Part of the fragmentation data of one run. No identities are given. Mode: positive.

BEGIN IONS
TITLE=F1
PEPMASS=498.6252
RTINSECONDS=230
110.0293 676
177.1109 784
194.0964 876
203.1445 799
209.1538 722
250.0864 784
272.8433 999
317.1581 784
326.0738 661
337.1893 861
410.1250 676
414.1816 692
445.2930 738
455.1662 983
463.3038 769
496.2336 815
496.8367 799
496.9565 769
END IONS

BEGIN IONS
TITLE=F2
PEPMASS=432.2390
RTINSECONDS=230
109.0981 341
123.0842 441
140.1193 366
160.9964 366
180.0765 350
192.8755 491
211.1012 366
278.1917 358
341.1074 408
354.0902 366
356.1229 383
399.2512 350
400.2061 408
401.1543 500
408.3696 350
429.1552 358
430.2259 682
432.2404 999
END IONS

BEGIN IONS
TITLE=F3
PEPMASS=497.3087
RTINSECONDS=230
137.0967 346
155.0720 398
163.0716 360
243.1542 390
249.0551 383
256.1627 413
261.1303 390
262.1379 353
271.1037 421
287.1692 421
357.1866 360
423.1732 360
437.2576 390
443.1160 353
464.3239 368
481.2000 428
495.2561 999
495.2952 759
END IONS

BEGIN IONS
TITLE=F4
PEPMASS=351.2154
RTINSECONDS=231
142.0934 83
150.0961 81
151.0755 76
181.9830 100
191.1352 109
199.0716 87
211.1328 92
214.0230 87
217.0853 103
228.0286 76
239.1825 96
277.2131 81
289.1387 96
295.7276 112
313.3098 76
335.1832 83
349.2028 199
351.2145 999
END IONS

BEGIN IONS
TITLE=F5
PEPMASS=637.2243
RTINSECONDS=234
137.0641 299
145.0194 284
195.9280 284
221.1391 445
299.0983 284
313.1339 328
321.2330 335
351.0035 460
393.2413 270
417.1518 270
438.0571 277
438.1945 314
474.1707 306
587.1607 321
633.3130 394
635.2163 292
635.3130 321
637.2321 999
END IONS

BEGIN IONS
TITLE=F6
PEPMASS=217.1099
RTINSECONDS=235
111.0442 640
120.0788 999
178.0710 796
178.1985 156
185.0974 952
195.0403 718
END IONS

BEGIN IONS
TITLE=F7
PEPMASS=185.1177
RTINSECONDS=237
111.0798 268
113.9636 239
123.1217 405
138.0467 319
140.9970 348
145.1020 999
156.9787 311
163.1153 268
167.0370 246
171.9000 166
END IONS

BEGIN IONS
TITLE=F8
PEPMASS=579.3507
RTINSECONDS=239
137.0570 271
189.1127 342
217.1263 445
243.1542 342
292.1925 354
323.0724 451
349.1674 277
371.1970 309
375.2379 297
392.9648 297
459.3494 464
514.1933 277
521.3577 322
534.1870 309
560.2382 303
577.3237 361
577.3436 419
579.3474 999
END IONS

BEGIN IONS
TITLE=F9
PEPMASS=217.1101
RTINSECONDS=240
156.0699 754
158.9700 666
165.0674 754
200.1318 684
202.1189 929
215.0670 771
215.0901 999
END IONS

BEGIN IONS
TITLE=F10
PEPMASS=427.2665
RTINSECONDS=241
151.0756 76
227.0561 63
265.1336 66
324.1290 94
332.1106 72
342.0455 69
352.7621 72
370.1398 69
380.9076 70
386.1460 68
387.1517 73
392.1132 86
395.1230 77
401.1505 72
409.2257 70
425.2518 192
425.6909 70
427.2686 999
END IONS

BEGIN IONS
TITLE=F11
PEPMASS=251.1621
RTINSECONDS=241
135.0814 235
153.1301 261
165.0701 178
201.0762 255
223.1712 38
223.8675 115
231.1409 191
249.0867 229
249.1432 121
251.1600 999
END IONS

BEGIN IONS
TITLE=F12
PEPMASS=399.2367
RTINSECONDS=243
125.0973 217
151.0095 207
167.1117 217
176.0821 257
205.1293 272
209.1077 212
211.1416 313
267.2246 222
284.2190 282
326.1565 232
353.2481 222
356.2319 313
381.1872 257
382.2254 247
383.0974 227
383.2650 212
397.2247 454
399.2349 999
END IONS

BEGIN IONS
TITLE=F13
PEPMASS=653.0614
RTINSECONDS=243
121.9145 567
137.0617 740
280.9737 654
287.1726 678
313.1515 691
316.2479 654
332.1975 555
355.1208 555
368.1169 703
383.1987 580
391.2350 617
417.1478 666
451.2598 666
465.1434 999
501.2383 641
551.3286 666
645.8659 666
650.9439 629
END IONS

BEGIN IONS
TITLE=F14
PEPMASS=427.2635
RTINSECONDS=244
106.0675 136
112.9925 124
134.0170 168
145.1103 155
157.0684 168
177.0843 124
234.0545 158
267.1496 155
270.0428 152
271.1591 112
285.1657 171
293.0605 127
311.1259 155
385.2308 115
412.3767 143
425.2055 168
425.2567 261
427.2632 999
END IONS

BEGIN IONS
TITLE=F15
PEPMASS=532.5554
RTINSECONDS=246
135.1044 513
177.1126 778
195.1290 424
221.1364 663
227.0887 433
243.1478 742
247.1270 557
252.1456 451
265.1654 513
298.1281 513
419.5082 495
461.1852 442
490.2791 477
495.2271 451
511.5068 513
530.1969 513
530.3504 999
530.5841 504
END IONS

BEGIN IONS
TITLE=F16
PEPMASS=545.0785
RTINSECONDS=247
124.0798 648
188.1042 626
195.1070 702
199.1251 999
266.1650 637
287.1692 604
291.8627 714
292.1178 670
292.8394 659
311.1402 626
457.1675 779
470.2523 615
476.0099 604
510.5240 714
533.8102 604
534.0631 680
539.3123 626
543.0557 724
END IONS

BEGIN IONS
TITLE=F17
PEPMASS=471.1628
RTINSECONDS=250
102.0660 218
133.0853 210
177.1099 299
189.0472 222
190.1214 206
232.1344 239
272.1862 210
285.1190 263
303.0836 218
374.1673 210
397.1983 210
415.1503 194
422.8827 255
426.2125 263
435.2250 214
452.3979 202
468.2650 243
471.1624 999
END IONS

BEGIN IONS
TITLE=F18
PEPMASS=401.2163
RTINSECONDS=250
106.0697 251
107.0827 381
149.0958 359
197.0858 316
225.0781 323
227.0651 345
231.1288 410
245.1290 439
257.0523 316
287.1120 309
369.2244 338
376.1255 273
382.2488 259
383.1949 316
384.2124 280
386.2124 280
399.2032 424
401.2134 999
END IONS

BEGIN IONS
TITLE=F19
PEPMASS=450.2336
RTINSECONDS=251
97.1166 59
120.8728 53
137.0547 51
155.0700 109
175.0798 65
177.1214 53
212.0824 51
236.0777 55
242.0691 50
261.1044 55
290.1582 53
431.1967 58
432.8322 49
433.2058 999
434.2091 231
435.2149 73
447.1931 48
450.2313 151
END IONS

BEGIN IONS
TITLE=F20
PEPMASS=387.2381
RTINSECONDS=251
117.0696 738
163.0738 707
194.1462 661
195.0902 815
205.1263 723
211.1328 600
235.1673 584
259.1528 600
271.1564 630
289.0947 999
309.1212 922
309.1737 677
341.0778 707
366.7395 600
369.2249 754
371.2162 630
385.1705 615
385.2634 723
END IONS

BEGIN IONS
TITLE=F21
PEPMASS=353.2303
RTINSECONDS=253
113.0582 109
127.1110 128
171.9496 125
184.0697 101
189.1291 91
203.7944 115
209.0961 104
211.0721 125
227.1369 99
241.0638 101
267.1659 133
327.0123 109
333.1811 109
335.2273 149
336.2323 141
351.1695 176
351.2047 107
353.2299 999
END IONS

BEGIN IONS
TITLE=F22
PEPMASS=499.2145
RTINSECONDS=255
114.0274 178
133.0876 178
165.0878 201
195.9975 182
243.1510 213
261.1109 205
276.1240 162
316.1982 178
343.2278 166
380.3947 178
389.3239 221
413.0522 186
442.1779 170
454.2112 194
476.4137 249
497.2337 170
497.2657 272
499.2140 999
END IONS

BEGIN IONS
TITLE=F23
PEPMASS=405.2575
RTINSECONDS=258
114.1145 252
151.1121 231
176.1030 279
187.0981 226
214.1208 999
216.1302 387
229.0484 226
230.2216 344
237.1067 274
261.1042 236
275.2283 295
286.1613 236
321.1827 226
367.1434 285
369.1061 236
385.2698 226
403.2773 236
403.3452 290
END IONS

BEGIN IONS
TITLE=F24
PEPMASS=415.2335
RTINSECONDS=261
153.0858 62
167.0655 60
173.0896 54
181.0555 70
196.1761 54
221.0357 79
225.1469 66
227.1301 99
231.9314 67
241.0888 66
245.1353 54
261.0179 54
263.0838 58
348.1088 66
397.2179 120
397.2497 63
413.2696 107
415.2332 999
END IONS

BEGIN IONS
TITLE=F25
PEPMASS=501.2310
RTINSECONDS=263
152.0508 149
162.0639 162
197.0858 179
207.0923 155
225.9897 155
251.1230 136
259.1081 136
287.0344 146
313.1608 175
328.0931 136
366.7778 162
385.1570 152
447.1345 169
451.2809 146
483.2585 218
493.3251 192
499.2352 205
501.2304 999
END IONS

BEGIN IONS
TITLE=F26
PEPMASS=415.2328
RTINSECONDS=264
114.0572 198
124.1241 169
167.0782 198
171.0967 173
181.0472 215
189.1064 228
227.1308 367
228.9883 207
241.0792 169
264.1104 207
271.1593 185
282.9721 185
311.0874 194
360.8027 190
364.1751 211
397.2347 177
412.2718 177
415.2323 999
END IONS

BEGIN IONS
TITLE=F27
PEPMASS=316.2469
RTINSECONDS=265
102.0861 201
105.0309 280
107.0492 317
113.0963 274
159.1104 134
168.0623 207
170.0601 292
189.1206 286
227.0499 140
236.0961 268
257.1708 341
260.8440 256
261.1366 311
265.1496 311
301.1082 231
309.1807 323
314.3076 305
316.2492 999
END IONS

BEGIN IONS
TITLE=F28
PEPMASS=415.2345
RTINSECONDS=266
105.0818 556
130.9974 519
213.1186 490
227.1296 584
241.1471 490
263.0956 481
264.1181 462
283.0724 500
303.1976 509
318.0765 434
327.1885 528
353.1317 452
355.0755 575
382.7660 509
387.1708 471
413.2742 801
413.3149 462
415.2346 999
END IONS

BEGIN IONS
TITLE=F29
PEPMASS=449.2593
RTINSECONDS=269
126.1011 398
133.0811 424
137.0618 380
145.0434 504
152.0386 389
181.0421 398
235.0913 371
257.1002 610
281.1907 371
304.2594 371
351.2163 398
368.2278 460
373.2017 362
401.0748 504
431.2460 380
447.2338 999
447.2650 424
449.2537 796
END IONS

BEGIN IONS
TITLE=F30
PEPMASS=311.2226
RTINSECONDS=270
107.0806 526
127.0741 548
135.0744 591
147.1169 537
155.1067 999
156.1072 516
175.1484 591
197.1193 494
206.1282 494
207.0951 494
220.1044 601
221.0428 580
231.2134 505
249.1462 569
293.2179 730
294.2135 687
309.1704 784
309.2334 881
END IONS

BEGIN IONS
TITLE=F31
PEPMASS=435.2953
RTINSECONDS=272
107.1156 719
109.1001 701
139.1128 807
157.0960 719
179.0044 649
187.0031 807
220.2255 807
237.2208 946
245.0915 666
321.2044 631
327.8155 649
331.1825 824
333.1957 946
365.9625 631
373.2207 736
385.7079 999
415.2029 894
433.2618 999
END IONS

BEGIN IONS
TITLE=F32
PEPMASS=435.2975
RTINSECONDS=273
135.1161 719
157.1259 736
183.1394 754
209.0789 929
245.1320 859
257.2469 894
260.0861 859
273.1392 964
277.1734 736
289.1456 771
346.1358 824
375.1418 719
381.7235 701
387.1633 824
389.2573 999
401.2738 771
425.2267 841
433.2571 929
END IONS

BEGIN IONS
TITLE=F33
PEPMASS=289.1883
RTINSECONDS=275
111.0798 494
114.9516 442
140.1122 599
145.0984 442
158.1253 347
196.8259 558
205.0550 400
207.1179 599
221.1212 389
225.8638 400
243.1059 999
243.8560 715
261.0465 463
271.1730 558
273.2114 452
287.0679 400
287.1623 484
289.1860 558
END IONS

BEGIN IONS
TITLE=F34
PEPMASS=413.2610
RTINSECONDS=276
112.0278 269
159.0778 298
210.1507 326
214.2006 290
227.1273 305
300.2281 312
323.2156 312
345.1958 298
387.2022 290
392.1923 340
393.0239 340
393.2180 326
393.2804 361
397.2134 276
410.2295 468
411.2338 999
411.2765 666
411.3341 276
END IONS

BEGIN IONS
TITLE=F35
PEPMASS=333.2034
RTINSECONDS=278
135.1207 434
137.0431 478
195.0792 576
225.2333 478
227.1640 391
248.0793 543
260.1728 413
264.8355 434
288.2124 434
303.1078 456
304.1830 576
313.2150 489
314.2655 402
314.2902 510
318.1656 445
331.0921 532
331.1951 423
333.2057 999
END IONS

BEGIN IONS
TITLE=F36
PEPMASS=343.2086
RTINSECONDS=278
113.0964 269
131.0136 403
171.0298 445
175.0748 445
186.1034 285
188.9023 386
207.7975 353
213.0983 369
220.1814 319
227.2211 285
240.2374 344
241.2247 277
249.1841 285
276.9450 353
283.1599 252
309.2021 311
341.2601 260
343.2047 999
END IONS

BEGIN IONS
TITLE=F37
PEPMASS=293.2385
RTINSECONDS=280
142.1224 636
160.0835 397
160.1368 999
162.1370 431
179.0763 488
183.0775 477
184.0860 420
201.0394 386
203.0310 295
211.0799 681
211.1387 488
246.1177 295
251.2050 443
273.2050 420
275.1988 352
289.9482 477
291.1457 386
291.1865 397
END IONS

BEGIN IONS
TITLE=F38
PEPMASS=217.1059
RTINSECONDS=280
99.0385 380
156.0475 291
174.9877 320
195.0180 328
196.9908 164
198.0985 410
199.0945 336
207.0779 418
215.2506 216
217.1024 999
END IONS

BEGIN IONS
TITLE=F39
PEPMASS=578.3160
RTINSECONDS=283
128.8582 799
171.1206 845
210.1132 784
221.1328 938
265.1560 753
267.1691 830
309.1351 784
317.1366 692
386.9907 815
387.2531 707
419.2312 692
430.6776 999
436.7247 830
465.2803 753
472.9835 815
514.1661 784
524.3383 738
576.3131 891
END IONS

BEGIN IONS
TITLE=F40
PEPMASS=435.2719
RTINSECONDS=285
102.0639 307
168.1113 307
187.1391 247
200.0923 337
222.0485 277
250.8832 277
275.1063 289
307.0566 271
327.0807 265
335.1833 265
344.1354 253
389.2061 265
400.2577 289
410.7215 265
415.2473 277
433.2514 379
433.3340 319
435.2733 999
END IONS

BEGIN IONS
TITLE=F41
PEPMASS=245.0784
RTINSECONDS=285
110.9707 143
121.0852 146
131.0021 185
153.0931 161
186.8751 164
188.0741 111
189.1182 185
207.1323 268
211.1647 185
223.8554 39
224.1056 168
227.1699 143
243.0393 153
243.0797 107
243.2286 185
243.2969 118
245.0808 999
END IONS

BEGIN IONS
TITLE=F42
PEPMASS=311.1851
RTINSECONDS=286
112.9863 304
123.0466 413
125.0572 340
132.9708 304
193.1326 355
198.0536 282
200.0191 434
221.0414 348
221.1006 319
239.0133 282
253.1391 586
255.0203 297
278.1351 398
294.2169 326
309.1562 275
309.1838 333
309.2046 326
311.1823 999
END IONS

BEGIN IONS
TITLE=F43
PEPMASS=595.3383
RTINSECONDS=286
128.0844 336
213.0778 395
221.1390 432
246.0333 365
311.1085 403
331.8637 380
375.2265 365
406.9951 365
471.2669 336
485.2291 373
511.7098 373
541.1000 343
575.3616 365
586.2590 418
588.2847 380
592.3950 567
593.3413 813
595.3399 999
END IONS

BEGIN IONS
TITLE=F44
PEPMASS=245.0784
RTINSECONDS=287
104.0379 52
138.0467 105
147.1192 76
154.9084 41
162.1145 68
183.1044 82
193.1519 63
197.0857 55
202.1046 84
204.9183 67
208.1618 48
213.0923 75
213.1562 54
220.2018 73
226.1242 100
233.1512 59
243.0238 62
245.0796 999
END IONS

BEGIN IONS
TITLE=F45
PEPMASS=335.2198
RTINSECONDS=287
98.9751 185
99.0424 214
126.9472 195
155.0397 258
167.0807 219
172.1010 219
227.1039 185
233.0935 195
244.9886 214
263.0150 219
265.0719 195
279.1251 327
279.2249 195
299.2565 195
301.1393 190
309.8425 302
320.2313 249
335.2179 999
END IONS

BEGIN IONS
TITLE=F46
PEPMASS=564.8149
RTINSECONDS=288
188.1042 726
251.1166 749
277.0872 567
279.1783 590
305.1033 602
351.1786 556
361.2452 533
371.1569 715
377.2006 522
450.1272 602
485.3080 693
537.6657 533
551.3984 533
553.3326 522
561.3454 863
561.7845 567
562.3300 919
564.8110 999
END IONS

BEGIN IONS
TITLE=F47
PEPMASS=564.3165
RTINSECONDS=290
171.1363 274
173.0763 167
177.0473 167
250.2469 170
313.1549 190
315.2010 187
375.2188 187
414.1410 190
420.2467 174
421.1040 167
531.1602 170
553.3082 401
553.8107 217
561.3000 250
561.8510 180
562.3491 187
562.7190 177
564.3140 999
END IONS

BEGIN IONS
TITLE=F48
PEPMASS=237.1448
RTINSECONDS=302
118.9376 270
148.1010 360
194.0964 328
197.0439 229
217.1264 303
218.1100 197
223.1114 426
237.1454 999
END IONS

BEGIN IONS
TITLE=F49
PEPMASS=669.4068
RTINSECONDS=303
82.9360 241
108.0839 256
117.0503 236
171.1364 999
172.1403 350
217.1352 251
242.9866 251
245.1414 276
279.0487 231
295.3104 300
357.1903 266
365.2091 226
370.2928 369
475.2894 246
538.8064 236
563.3378 236
639.0003 251
669.4007 556
END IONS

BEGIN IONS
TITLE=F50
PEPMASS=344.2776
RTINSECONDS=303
98.9850 395
162.0139 251
183.1152 273
204.1328 280
210.0527 244
221.0414 417
221.1598 316
225.0392 352
240.2386 633
242.2334 295
251.1230 316
264.2431 323
283.1831 230
285.2125 244
306.1925 273
311.0770 309
342.2637 316
344.2793 999
END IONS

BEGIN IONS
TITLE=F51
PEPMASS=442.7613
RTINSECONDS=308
127.1134 146
171.1385 999
172.1405 172
176.8993 156
194.9905 185
225.9690 156
227.1223 153
233.0695 150
238.0915 146
240.1257 166
307.1862 192
369.1988 143
383.2148 169
408.2494 228
416.7500 143
434.2429 566
434.7771 160
440.2931 146
END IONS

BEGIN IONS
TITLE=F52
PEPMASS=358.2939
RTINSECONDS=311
115.0692 132
123.0821 135
127.9855 123
164.0794 155
176.0162 143
224.1446 109
226.8793 112
248.8041 109
251.0881 117
255.0174 143
270.9990 117
271.1367 106
299.2207 117
299.2465 100
310.8316 109
314.1351 232
356.2745 109
358.2971 999
END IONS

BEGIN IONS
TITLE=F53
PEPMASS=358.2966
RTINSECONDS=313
95.0857 247
130.1062 243
171.1001 205
225.0752 200
242.1530 195
294.2778 338
299.2158 219
300.2492 205
301.0809 247
303.1496 214
304.1380 224
311.3229 243
312.1382 195
320.2779 200
342.1928 205
343.2555 281
356.2213 219
358.2979 999
END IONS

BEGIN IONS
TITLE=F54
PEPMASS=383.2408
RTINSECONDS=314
134.8640 82
165.0521 96
170.0343 145
171.9080 70
225.1049 66
236.2399 110
243.1325 56
279.0953 143
286.2661 73
308.3591 77
322.1040 35
324.9930 70
325.9804 87
327.1313 80
352.4219 73
381.2253 103
381.2621 563
383.2433 999
END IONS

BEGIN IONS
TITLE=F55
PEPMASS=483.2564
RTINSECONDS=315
105.0656 81
107.9639 117
188.9432 89
235.1278 93
269.1868 87
294.2238 75
295.1736 75
313.1551 71
349.1491 79
366.2254 75
393.9599 69
438.1571 85
439.3535 111
462.2549 79
465.7875 77
468.2175 75
481.2393 105
483.2568 999
END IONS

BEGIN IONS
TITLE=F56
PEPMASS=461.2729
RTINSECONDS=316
107.0764 325
115.0562 444
133.0878 357
144.1601 420
201.1551 412
227.1279 753
228.1398 389
231.1256 325
245.1393 999
253.1106 325
257.0904 325
273.1659 634
274.1696 325
333.2792 325
369.1982 365
409.2426 373
443.2695 547
449.2114 420
END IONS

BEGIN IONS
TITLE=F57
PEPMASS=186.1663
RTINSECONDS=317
100.9291 177
119.9753 93
128.9781 29
144.9906 167
145.9268 135
170.0058 151
173.1236 196
179.0791 164
186.1672 999
END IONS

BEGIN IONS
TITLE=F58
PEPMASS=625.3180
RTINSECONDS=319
125.0955 147
183.1019 159
199.1759 156
287.1560 245
306.1685 165
318.3043 199
321.9900 144
340.2945 185
375.4314 153
396.2587 165
573.3162 176
575.8160 159
606.3699 162
622.3488 546
622.8466 560
623.3608 222
623.4085 185
625.3198 999
END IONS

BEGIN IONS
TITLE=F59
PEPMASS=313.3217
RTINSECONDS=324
82.0160 211
106.0471 514
125.0616 342
129.0888 223
136.0987 394
177.0102 365
199.0801 297
268.2639 662
269.2726 308
271.2707 325
272.0777 263
272.1499 285
274.1597 240
277.2184 274
278.2247 251
297.1223 251
305.0790 223
313.3216 999
END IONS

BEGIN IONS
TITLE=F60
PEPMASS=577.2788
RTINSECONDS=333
107.0806 153
108.0834 143
133.0856 160
219.8624 167
254.1313 143
258.2025 184
265.1400 147
300.2870 164
311.1257 999
312.1303 136
337.0998 205
338.1109 140
343.2095 136
415.2678 140
446.1754 143
485.3081 153
533.1988 153
575.3353 170
END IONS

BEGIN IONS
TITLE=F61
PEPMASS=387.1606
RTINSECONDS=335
129.0231 419
154.9331 455
179.0469 419
227.1248 473
245.1529 500
305.1131 830
306.1105 696
307.1054 473
323.1192 446
325.2295 401
339.2461 410
341.1264 490
341.1586 401
343.1267 500
346.1314 999
364.1465 696
371.2580 419
385.3268 500
END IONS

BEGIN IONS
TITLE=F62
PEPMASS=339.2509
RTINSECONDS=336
121.0983 163
124.0421 196
261.1494 184
265.0232 143
279.1583 184
293.2072 192
297.0982 135
301.1772 232
305.1102 147
306.0983 155
319.1566 135
321.2399 200
323.1174 302
324.2469 171
337.1046 999
337.1920 151
337.2242 159
339.2505 709
END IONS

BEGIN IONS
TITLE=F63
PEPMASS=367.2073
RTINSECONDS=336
109.1022 158
165.0878 123
195.0624 158
221.0768 46
223.2096 201
235.1276 77
255.1665 174
277.0673 54
277.2208 181
295.1598 208
295.9125 170
327.2174 127
347.2140 150
348.2643 197
365.1331 266
365.1846 131
365.2551 197
367.2113 999
END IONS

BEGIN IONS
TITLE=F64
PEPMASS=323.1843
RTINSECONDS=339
151.1441 299
157.0362 316
182.0879 40
205.1550 264
247.0866 299
249.9669 195
263.1669 253
285.2721 241
289.1761 132
303.2292 235
303.2534 109
306.9767 40
321.2010 235
323.1806 999
END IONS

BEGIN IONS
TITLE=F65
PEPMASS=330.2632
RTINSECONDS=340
91.0519 939
106.0493 819
111.1114 679
122.0751 639
145.0962 759
160.9891 659
177.9942 579
209.1195 939
210.1223 859
212.1147 859
239.2506 879
251.1990 819
258.2409 659
292.1998 779
313.2309 799
314.8518 320
315.2333 999
330.2596 619
END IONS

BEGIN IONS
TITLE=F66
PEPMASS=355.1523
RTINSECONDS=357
100.9511 90
101.9857 76
131.0751 93
145.0986 72
151.1099 93
205.1209 78
270.1348 97
295.1602 80
311.1931 88
313.1929 78
314.1833 149
321.3046 74
322.3185 86
338.3439 170
339.3536 78
353.2266 164
353.2987 114
355.1525 999
END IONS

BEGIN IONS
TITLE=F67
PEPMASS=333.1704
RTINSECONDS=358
119.0831 146
195.1154 102
199.8561 240
232.0981 195
253.0317 102
253.2143 999
253.7984 44
253.9347 53
259.1659 160
272.2257 186
283.0862 160
286.1887 182
289.1796 129
296.7625 222
297.2289 58
317.0600 133
331.1899 146
END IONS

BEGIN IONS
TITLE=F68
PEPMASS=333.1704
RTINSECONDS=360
129.0685 183
180.9938 74
206.1253 166
217.0356 175
222.1228 183
251.1262 105
253.2123 999
253.2627 157
253.8363 148
254.2232 218
254.2710 79
285.0719 214
313.1832 148
331.2116 161
END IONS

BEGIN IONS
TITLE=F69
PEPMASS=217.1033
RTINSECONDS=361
173.7919 213
186.1115 333
186.9242 240
191.0253 293
199.1335 206
217.1035 999
END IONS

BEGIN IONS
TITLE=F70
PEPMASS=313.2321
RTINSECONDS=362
124.1153 163
151.0728 143
181.1223 143
191.9975 166
193.1299 170
210.9046 163
228.2512 177
243.1418 170
252.1933 160
258.1511 153
268.2708 122
271.2610 248
287.1523 129
289.1794 126
298.3106 139
311.2139 146
311.2490 139
313.2324 999
END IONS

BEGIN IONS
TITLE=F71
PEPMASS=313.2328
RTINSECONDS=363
106.0472 494
113.1302 461
131.0090 373
155.1092 461
161.0950 450
203.1785 373
221.0415 516
248.1859 384
266.2138 571
271.2676 549
282.1660 527
283.1798 505
295.2010 450
296.2859 461
311.1472 384
311.2190 692
311.2474 461
313.2359 999
END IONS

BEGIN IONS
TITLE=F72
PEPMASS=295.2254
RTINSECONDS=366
113.0964 263
131.0820 279
160.1313 550
162.1375 271
199.0101 488
203.1116 449
213.1885 333
219.2050 310
221.1140 325
237.1158 395
257.2535 263
273.2184 263
278.2084 271
293.1633 294
293.2103 596
293.2300 465
293.2406 302
295.2216 999
END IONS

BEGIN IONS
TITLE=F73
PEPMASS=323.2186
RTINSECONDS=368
128.0598 380
165.1340 521
177.1269 413
191.1520 478
199.1280 434
223.0226 434
225.0244 434
227.0861 358
261.1337 510
262.1606 510
263.1347 467
263.2413 619
264.1138 326
265.1725 315
278.1519 597
321.1832 445
321.2438 695
323.2166 999
END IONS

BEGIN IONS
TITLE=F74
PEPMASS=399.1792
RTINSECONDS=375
147.0734 199
190.1296 156
230.1011 185
231.8555 167
251.1671 206
269.2292 178
283.2706 146
290.0567 178
297.2974 146
307.1056 174
308.2158 174
324.1826 135
352.1641 213
353.1545 135
380.2047 185
397.2652 139
397.2970 156
399.1801 999
END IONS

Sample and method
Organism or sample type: Homo sapiens
MS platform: maXis
Material: skin swab
Extract: ethanol-water (1:1)
Method: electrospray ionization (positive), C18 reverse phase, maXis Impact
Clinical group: healthy
Data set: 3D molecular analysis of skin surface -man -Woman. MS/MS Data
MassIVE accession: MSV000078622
